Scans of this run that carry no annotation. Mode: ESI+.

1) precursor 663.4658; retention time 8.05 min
663.4635 100
622.0229 8

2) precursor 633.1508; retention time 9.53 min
633.1511 100
356.0685 18
357.0691 16
223.0645 14
301.0608 13
355.0739 13
299.0619 13
225.0443 12
287.0069 9
285.0110 9
373.0980 9
358.0741 9
288.0099 7
302.0585 7
286.0129 6
227.0392 4
300.0629 4
361.0338 4

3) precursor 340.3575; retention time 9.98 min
340.3576 100
88.0752 11

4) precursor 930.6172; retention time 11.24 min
930.6187 100
707.4577 6
87.0451 4
533.3257 4
649.4167 4
475.2846 4
765.5027 4
591.3790 3
337.1716 3
575.4936 3
881.5860 3
766.5045 3
928.1201 3

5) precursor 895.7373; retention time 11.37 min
895.7364 100
321.2398 8
575.5042 4
639.4969 4
615.4991 3
576.5070 3
640.5085 2
337.2822 2
322.2446 2
616.4905 2
577.4972 1
597.4817 1
600.5190 1
617.4932 1

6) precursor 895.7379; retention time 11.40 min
895.7368 100
321.2406 5
615.5010 5
639.5031 4
575.4988 3
322.2460 3
576.5055 2
616.5004 2
597.4824 2
640.5016 1
263.2326 1
641.5065 1
109.1040 1

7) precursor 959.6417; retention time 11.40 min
959.6409 100
475.2872 7
765.5033 6
649.4078 6
823.5457 6
903.7471 5
707.4598 5
359.1979 5
957.1430 5
417.2515 4
533.3249 4
895.7420 4
591.3703 4
708.4517 4
647.3886 4

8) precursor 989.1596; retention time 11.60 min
989.1631 100
99.0794 6
591.3615 5
707.4601 5
200.1219 5
986.6832 4
87.0444 4
766.5043 4
533.3355 4
986.1762 4
649.4062 4

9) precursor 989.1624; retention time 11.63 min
989.1639 100
986.6918 10
649.4136 9
707.4498 6
229.1442 5
591.3649 5
157.1208 5
986.1824 5

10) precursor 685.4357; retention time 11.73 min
685.4375 100

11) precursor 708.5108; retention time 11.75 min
663.4514 100
607.3897 98
551.3306 92
495.2662 57
664.4591 49
608.3949 47
552.3320 35
496.2704 23
439.1999 14
609.3997 12
553.3365 9
665.4656 9
497.2555 7
440.2053 6
705.4886 4

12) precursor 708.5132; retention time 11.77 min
607.3907 100
551.3288 91
663.4529 86
495.2659 72
608.3950 44
664.4580 40
552.3320 29
496.2685 25
439.2036 13
609.3964 10
665.4623 8
553.3337 7
497.2759 5

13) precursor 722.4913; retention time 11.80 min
685.4344 100
686.4396 29
551.3287 25
495.2667 19
607.3907 19
663.4531 13
608.3929 10
552.3281 7
496.2674 6
664.4591 6

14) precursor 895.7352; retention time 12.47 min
895.7347 100
599.5087 7
319.2271 5
613.4846 5

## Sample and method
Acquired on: maXis
Run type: blank
Method: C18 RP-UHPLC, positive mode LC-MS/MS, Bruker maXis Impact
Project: GFOP - Food - Plate22 grain complex
MassIVE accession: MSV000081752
